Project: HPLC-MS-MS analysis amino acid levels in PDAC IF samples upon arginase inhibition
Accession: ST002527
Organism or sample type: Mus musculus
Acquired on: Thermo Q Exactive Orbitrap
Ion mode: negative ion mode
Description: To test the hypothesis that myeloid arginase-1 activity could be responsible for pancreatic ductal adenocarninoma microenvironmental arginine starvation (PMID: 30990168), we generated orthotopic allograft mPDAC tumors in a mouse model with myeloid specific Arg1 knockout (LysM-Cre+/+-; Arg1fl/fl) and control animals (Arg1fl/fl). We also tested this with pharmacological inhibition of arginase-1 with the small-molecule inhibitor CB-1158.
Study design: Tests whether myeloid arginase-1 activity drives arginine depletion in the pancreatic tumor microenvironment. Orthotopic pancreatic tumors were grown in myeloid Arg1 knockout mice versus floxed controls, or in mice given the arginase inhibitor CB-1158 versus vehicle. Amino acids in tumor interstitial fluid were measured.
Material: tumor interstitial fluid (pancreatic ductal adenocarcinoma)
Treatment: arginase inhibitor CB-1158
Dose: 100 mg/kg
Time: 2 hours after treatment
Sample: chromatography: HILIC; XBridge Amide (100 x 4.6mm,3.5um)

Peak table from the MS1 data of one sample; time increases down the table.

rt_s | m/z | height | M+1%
406 | 128.8923 | 9.0e5 | 12
406 | 116.9726 | 8.9e5 | -
406 | 192.9587 | 6.0e5 | -
406 | 162.8426 | 5.7e5 | -
406 | 132.9465 | 4.7e5 | -
406 | 164.8398 | 4.7e5 | -
406 | 165.8375 | 4.1e5 | -
406 | 163.8405 | 4.0e5 | -
406 | 132.8865 | 3.7e5 | -
406 | 132.8680 | 3.1e5 | -
406 | 281.0544 | 3.0e5 | -
406 | 118.9696 | 2.6e5 | -
406 | 166.8355 | 2.2e5 | -
406 | 194.9556 | 1.8e5 | -
406 | 244.0228 | 1.4e5 | -
406 | 155.9113 | 1.4e5 | -
406 | 184.8318 | 1.3e5 | -
406 | 167.8344 | 1.3e5 | -
406 | 182.8345 | 1.3e5 | -
406 | 152.9367 | 1.3e5 | -
406 | 213.0172 | 1.2e5 | -
406 | 220.9710 | 1.2e5 | -
406 | 168.8323 | 8.0e4 | -
406 | 176.9812 | 7.8e4 | -
406 | 218.8024 | 5.9e4 | -
406 | 285.1822 | 5.5e4 | -
406 | 283.0520 | 5.5e4 | -
406 | 162.0232 | 4.4e4 | -
406 | 242.0074 | 3.2e4 | -
406 | 184.9861 | 2.8e4 | -
406 | 140.9866 | 2.0e4 | -
407 | 208.9349 | 8.2e5 | -
407 | 144.8698 | 6.7e5 | -
407 | 146.8669 | 5.7e5 | -
407 | 168.9143 | 4.1e5 | -
407 | 210.9318 | 3.2e5 | -
407 | 170.9114 | 2.3e5 | -
407 | 148.8638 | 1.7e5 | -
407 | 154.9339 | 9.6e4 | -
407 | 152.0025 | 6.4e4 | -
407 | 103.0436 | 2.2e4 | -
408 | 216.9055 | 2.5e4 | -
410 | 124.9915 | 7.9e5 | -
413 | 116.0354 | 8.3e5 | -
415 | 75.0089 | 7.3e5 | -
415 | 94.9906 | 7.2e5 | -
415 | 125.0012 | 5.9e5 | -
415 | 148.0075 | 1.4e5 | -
415 | 262.0600 | 4.1e4 | -
415 | 91.9668 | 3.2e4 | -
415 | 160.0075 | 1.9e4 | -
415 | 299.9860 | 1.9e4 | -
416 | 126.9872 | 4.6e4 | -
416 | 199.9703 | 2.7e4 | -
416 | 327.4864 | 2.5e4 | -
416 | 80.9172 | 2.5e4 | -
418 | 142.9730 | 4.8e5 | -
418 | 140.9760 | 4.2e5 | -
418 | 87.9730 | 3.0e5 | -
418 | 195.9762 | 2.7e5 | -
418 | 89.9698 | 2.1e5 | -
418 | 193.9791 | 2.1e5 | -
418 | 144.9700 | 1.3e5 | -
418 | 197.9733 | 1.3e5 | -
418 | 123.9494 | 1.0e5 | -
418 | 125.9465 | 9.0e4 | -
418 | 329.4832 | 7.3e4 | -
418 | 330.4812 | 5.8e4 | -
418 | 108.9198 | 5.6e4 | -
418 | 106.9227 | 5.0e4 | -
418 | 356.9831 | 4.2e4 | -
418 | 301.9829 | 3.8e4 | -
418 | 355.9849 | 3.1e4 | -
419 | 70.9462 | 9.4e5 | -
419 | 72.9433 | 7.0e5 | -
419 | 131.0350 | 5.9e5 | -
419 | 164.0121 | 4.9e5 | 6
419 | 393.2782 | 4.2e5 | 21
419 | 169.0289 | 1.4e5 | -
419 | 74.9404 | 1.0e5 | -
419 | 319.2412 | 9.7e4 | -
419 | 121.0328 | 8.0e4 | -
419 | 112.9993 | 7.4e4 | -
419 | 328.4845 | 7.2e4 | -
419 | 365.2471 | 6.7e4 | -
419 | 339.2103 | 5.5e4 | -
419 | 82.9722 | 5.3e4 | -
419 | 315.2099 | 5.0e4 | -
419 | 181.0275 | 4.4e4 | -
419 | 248.9794 | 3.9e4 | -
419 | 110.9855 | 3.9e4 | -
419 | 152.0120 | 3.8e4 | -
419 | 331.4801 | 3.3e4 | -
419 | 127.9436 | 3.0e4 | -
419 | 188.1011 | 2.6e4 | -
421 | 96.9875 | 3.6e5 | -
421 | 131.0455 | 3.5e5 | -
421 | 173.0819 | 1.9e5 | -
421 | 145.0619 | 1.8e5 | -
421 | 83.0506 | 1.5e5 | -
421 | 129.0325 | 1.0e5 | -
421 | 103.0036 | 6.9e4 | -
421 | 206.0822 | 3.8e4 | -
421 | 211.0726 | 3.4e4 | -
421 | 163.0402 | 3.3e4 | -
421 | 99.9258 | 2.8e4 | -
422 | 158.0823 | 9.1e5 | -
422 | 102.0196 | 4.6e5 | -
422 | 88.0043 | 3.5e5 | -
422 | 114.0310 | 3.4e5 | -
422 | 115.0037 | 2.2e5 | -
422 | 159.0663 | 1.8e5 | -
422 | 198.9545 | 1.5e5 | -
422 | 97.0042 | 8.0e4 | -
422 | 192.0668 | 7.9e4 | -
422 | 254.9388 | 4.7e4 | -
422 | 152.9960 | 4.3e4 | -
422 | 108.0294 | 3.9e4 | -
424 | 173.0046 | 8.8e5 | -
424 | 163.8404 | 7.2e5 | -
424 | 190.0358 | 7.1e5 | -
424 | 130.9574 | 5.9e5 | -
424 | 165.8374 | 5.8e5 | -
424 | 144.0667 | 5.7e5 | -
424 | 189.0340 | 5.7e5 | -
424 | 167.9892 | 5.6e5 | -
424 | 85.0300 | 5.2e5 | -
424 | 244.0230 | 4.6e5 | -
424 | 147.0662 | 4.5e5 | -
424 | 130.0147 | 4.2e5 | -
424 | 250.9815 | 4.0e5 | -
424 | 162.8426 | 4.0e5 | -
424 | 220.9711 | 3.9e5 | -
424 | 229.0484 | 3.7e5 | -
424 | 148.9911 | 3.5e5 | -
424 | 164.8397 | 3.5e5 | -
424 | 187.0194 | 3.3e5 | -
424 | 233.0302 | 3.3e5 | -
424 | 175.0014 | 3.0e5 | -
424 | 209.9343 | 2.9e5 | -
424 | 163.0250 | 2.9e5 | -
424 | 156.0667 | 2.8e5 | -
424 | 96.9221 | 2.7e5 | -
424 | 112.8961 | 2.5e5 | -
424 | 139.9847 | 2.4e5 | -
424 | 183.0067 | 2.3e5 | -
424 | 235.0450 | 2.3e5 | -
424 | 172.0981 | 2.2e5 | -
424 | 169.9863 | 2.1e5 | -
424 | 283.0685 | 2.1e5 | -
424 | 165.0405 | 2.0e5 | -
424 | 230.9971 | 2.0e5 | -
424 | 195.0105 | 1.9e5 | -
424 | 231.0452 | 1.8e5 | -
424 | 136.0196 | 1.7e5 | -
424 | 82.9546 | 1.7e5 | -
424 | 126.0310 | 1.6e5 | -
424 | 144.0304 | 1.6e5 | -
424 | 188.0929 | 1.5e5 | -
424 | 246.0200 | 1.4e5 | -
424 | 194.9556 | 1.3e5 | -
424 | 268.0702 | 1.2e5 | -
424 | 110.0248 | 1.1e5 | -
424 | 286.9119 | 1.0e5 | -
424 | 241.0305 | 9.8e4 | -
424 | 171.0777 | 8.1e4 | -
424 | 174.9644 | 6.6e4 | -
425 | 116.9725 | 9.0e5 | -
425 | 188.9999 | 8.3e5 | -
425 | 217.0031 | 7.3e5 | -
425 | 417.3228 | 4.9e5 | 35
425 | 132.9465 | 4.8e5 | -
425 | 239.0593 | 3.5e5 | -
425 | 118.9695 | 2.7e5 | -
425 | 210.0756 | 2.6e5 | -
425 | 108.0202 | 2.4e5 | -
425 | 118.0543 | 2.2e5 | -
425 | 256.2362 | 2.0e5 | -
425 | 160.8422 | 2.0e5 | -
425 | 137.8918 | 1.6e5 | -
425 | 162.8392 | 1.4e5 | -
425 | 245.0069 | 1.3e5 | -
425 | 175.0247 | 1.3e5 | -
425 | 127.0150 | 1.1e5 | -
425 | 389.2914 | 1.1e5 | -
425 | 416.0233 | 9.8e4 | -
425 | 120.0383 | 9.4e4 | -
425 | 152.8839 | 7.5e4 | -
425 | 174.0409 | 6.3e4 | -
427 | 155.0018 | 8.3e5 | -
427 | 206.0458 | 7.1e5 | -
427 | 200.0613 | 5.4e5 | -
427 | 135.8948 | 5.0e5 | -
427 | 279.2330 | 4.7e5 | -
427 | 190.0721 | 4.6e5 | -
427 | 222.9689 | 2.8e5 | -
427 | 92.0333 | 2.6e5 | -
427 | 139.0168 | 2.3e5 | -
427 | 179.0383 | 2.0e5 | -
427 | 241.0569 | 1.8e5 | -
427 | 156.0755 | 1.7e5 | -
427 | 198.9248 | 1.4e5 | -
427 | 147.0452 | 1.3e5 | -
427 | 158.9891 | 1.0e5 | -
427 | 168.8578 | 9.9e4 | -
428 | 132.9003 | 2.6e5 | -
428 | 303.0595 | 2.4e5 | -
429 | 199.8049 | 7.7e5 | -
429 | 164.9541 | 6.0e5 | -
429 | 307.0347 | 5.3e5 | -
429 | 222.0116 | 4.4e5 | -
429 | 247.0136 | 4.0e5 | -
429 | 339.0756 | 1.8e5 | -
429 | 185.0125 | 1.8e5 | -
429 | 215.0536 | 1.6e5 | -
431 | 88.6344 | 3.9e5 | -
431 | 193.0717 | 3.8e5 | -
431 | 252.9794 | 2.7e5 | -
431 | 149.9946 | 1.5e5 | -
431 | 316.1213 | 1.4e5 | -
431 | 281.0992 | 1.3e5 | -
431 | 261.0468 | 1.2e5 | -
432 | 148.9802 | 8.1e5 | -
432 | 89.4171 | 6.4e5 | -
432 | 88.6352 | 6.3e5 | -
432 | 277.0243 | 4.0e5 | -
432 | 263.0591 | 2.8e5 | -
432 | 288.9860 | 1.7e5 | -
434 | 187.0333 | 5.0e5 | -
434 | 135.0272 | 3.2e5 | -
434 | 89.6703 | 2.1e5 | -
434 | 186.9474 | 1.6e5 | -
434 | 192.9981 | 1.3e5 | -
435 | 253.0930 | 9.0e5 | -
437 | 88.9359 | 9.0e5 | -
437 | 172.9859 | 5.7e5 | -
437 | 302.0551 | 3.3e5 | -
437 | 114.0243 | 2.3e5 | -
437 | 155.0098 | 1.1e5 | -
438 | 201.0346 | 9.4e5 | -
438 | 80.9752 | 8.1e5 | -
438 | 88.8522 | 2.4e5 | -
438 | 89.4171 | 2.0e5 | -
438 | 232.9980 | 1.7e5 | -
438 | 161.0265 | 1.6e5 | -
439 | 82.9722 | 4.3e5 | -
439 | 146.0461 | 3.3e5 | -
439 | 135.0316 | 3.0e5 | -
439 | 269.0546 | 2.8e5 | -
439 | 118.9307 | 1.9e5 | -
439 | 271.0519 | 1.1e5 | -
439 | 225.0618 | 7.6e4 | -
439 | 315.0173 | 7.4e4 | -
441 | 229.0484 | 4.5e5 | -
441 | 242.0784 | 3.0e5 | -
441 | 278.0549 | 1.6e5 | -
441 | 403.3071 | 1.5e5 | -
441 | 288.0841 | 1.4e5 | -
441 | 159.0300 | 1.1e5 | -
442 | 128.9597 | 7.0e5 | -
442 | 92.0344 | 2.7e5 | -
442 | 231.0455 | 1.6e5 | -
442 | 221.0660 | 1.6e5 | -
442 | 99.0450 | 1.2e5 | -
442 | 110.0247 | 1.1e5 | -
442 | 270.9753 | 6.2e4 | -
444 | 254.0155 | 2.3e5 | -
444 | 188.9719 | 2.2e5 | -
444 | 102.9568 | 2.0e5 | -
444 | 134.0472 | 1.6e5 | -
444 | 165.0227 | 1.1e5 | -
444 | 214.0487 | 1.1e5 | -
444 | 305.0182 | 1.1e5 | -
444 | 295.0940 | 5.8e4 | -
444 | 251.0592 | 3.6e4 | -
445 | 136.1012 | 9.4e5 | -
445 | 123.9021 | 3.7e5 | -
445 | 140.9862 | 2.4e5 | -
445 | 235.0816 | 2.1e5 | -
445 | 205.0919 | 2.0e5 | -
445 | 219.1076 | 2.0e5 | -
445 | 201.1134 | 1.7e5 | -
445 | 228.0643 | 1.6e5 | -
445 | 198.0748 | 1.4e5 | -
445 | 136.1075 | 1.2e5 | -
445 | 172.9581 | 1.1e5 | -
445 | 195.0631 | 8.3e4 | -
445 | 83.0142 | 8.2e4 | -
445 | 85.9999 | 8.1e4 | -
445 | 233.0924 | 7.7e4 | -
446 | 202.9875 | 7.0e5 | 7
446 | 197.8080 | 6.0e5 | -
446 | 195.8109 | 4.5e5 | -
446 | 199.8051 | 3.0e5 | -
446 | 126.9051 | 1.7e5 | -
446 | 212.0235 | 1.4e5 | -
446 | 131.0845 | 1.3e5 | -
446 | 286.9120 | 1.2e5 | -
446 | 175.0014 | 1.2e5 | -
446 | 165.8374 | 1.1e5 | -
446 | 104.9537 | 1.1e5 | -
446 | 212.0905 | 1.1e5 | -
446 | 163.8405 | 1.0e5 | -
446 | 136.8632 | 8.9e4 | -
446 | 135.0978 | 6.6e4 | -
446 | 168.9143 | 6.4e4 | -
446 | 211.0371 | 6.1e4 | -
446 | 220.9712 | 5.8e4 | -
446 | 187.0194 | 5.3e4 | -
446 | 85.0048 | 4.8e4 | -
446 | 402.0067 | 4.3e4 | -
448 | 208.9347 | 5.3e5 | -
448 | 210.9317 | 2.7e5 | -
448 | 135.0315 | 2.4e5 | -
448 | 112.9880 | 2.1e5 | -
448 | 214.9965 | 2.1e5 | -
448 | 130.0926 | 1.6e5 | -
448 | 115.0037 | 1.5e5 | -
448 | 289.0374 | 1.3e5 | -
448 | 181.0145 | 1.3e5 | -
448 | 199.0976 | 1.2e5 | -
448 | 91.0311 | 1.0e5 | -
448 | 244.0230 | 9.7e4 | -
448 | 209.9342 | 7.4e4 | -
448 | 225.9939 | 5.6e4 | -
448 | 231.0361 | 5.5e4 | -
448 | 226.9285 | 4.0e4 | -
449 | 124.0404 | 2.0e5 | -
449 | 192.9587 | 1.9e5 | -
449 | 220.0826 | 1.1e5 | -
449 | 183.0067 | 8.7e4 | -
449 | 188.0929 | 6.3e4 | -
449 | 235.9736 | 5.7e4 | -
449 | 105.0444 | 4.8e4 | -
449 | 188.0051 | 4.2e4 | -
449 | 166.9839 | 4.0e4 | -
449 | 146.9660 | 4.0e4 | -
449 | 185.0434 | 3.6e4 | -
451 | 243.0622 | 9.0e5 | 11
451 | 283.0784 | 3.7e5 | -
451 | 222.0983 | 2.8e5 | -
451 | 310.1147 | 2.1e5 | -
451 | 217.0830 | 1.5e5 | -
451 | 285.0940 | 1.5e5 | -
451 | 222.0449 | 1.4e5 | -
451 | 236.0049 | 1.4e5 | -
451 | 250.9817 | 1.0e5 | -
451 | 227.0154 | 8.4e4 | -
451 | 282.0453 | 8.1e4 | -
451 | 100.0404 | 7.6e4 | -
451 | 282.0844 | 7.4e4 | -
451 | 312.1305 | 7.3e4 | -
451 | 229.9871 | 6.3e4 | -
451 | 196.9859 | 4.8e4 | -
451 | 253.0311 | 4.4e4 | -
451 | 83.0508 | 3.6e4 | -
451 | 159.0857 | 3.3e4 | -
452 | 87.0454 | 7.4e5 | -
452 | 116.9725 | 6.3e5 | -
452 | 190.0358 | 4.6e5 | -
452 | 236.0607 | 4.5e5 | -
452 | 201.0536 | 3.9e5 | -
452 | 252.0348 | 3.5e5 | -
452 | 185.0222 | 2.1e5 | -
452 | 328.0744 | 2.0e5 | -
452 | 165.0770 | 1.9e5 | -
452 | 155.0570 | 1.7e5 | -
452 | 346.0850 | 1.6e5 | -
452 | 212.0163 | 1.6e5 | -
452 | 227.9907 | 1.5e5 | -
452 | 203.0508 | 1.5e5 | -
452 | 230.0467 | 1.4e5 | -
452 | 246.0206 | 1.4e5 | -
452 | 311.0624 | 1.4e5 | -
452 | 238.0190 | 1.3e5 | -
452 | 223.9968 | 1.3e5 | -
452 | 312.0472 | 1.2e5 | -
452 | 188.0202 | 1.0e5 | -
452 | 161.0092 | 1.0e5 | -
452 | 250.0455 | 9.9e4 | -
452 | 221.9762 | 9.7e4 | -
452 | 293.0515 | 9.4e4 | -
452 | 94.9906 | 8.5e4 | -
452 | 206.0025 | 8.4e4 | -
452 | 194.9557 | 6.5e4 | -
452 | 200.0203 | 6.4e4 | -
452 | 241.0305 | 6.1e4 | -
452 | 121.0393 | 5.6e4 | -
452 | 249.0788 | 5.3e4 | -
452 | 174.0409 | 4.8e4 | -
452 | 145.0030 | 4.6e4 | -
454 | 89.0026 | 6.9e5 | -
454 | 306.1264 | 2.0e5 | -
454 | 211.0825 | 1.8e5 | -
454 | 197.0668 | 1.1e5 | -
454 | 105.0507 | 9.4e4 | -
454 | 214.0129 | 6.6e4 | -
454 | 300.1124 | 6.1e4 | -
454 | 269.2121 | 4.9e4 | -
454 | 138.0198 | 3.7e4 | -
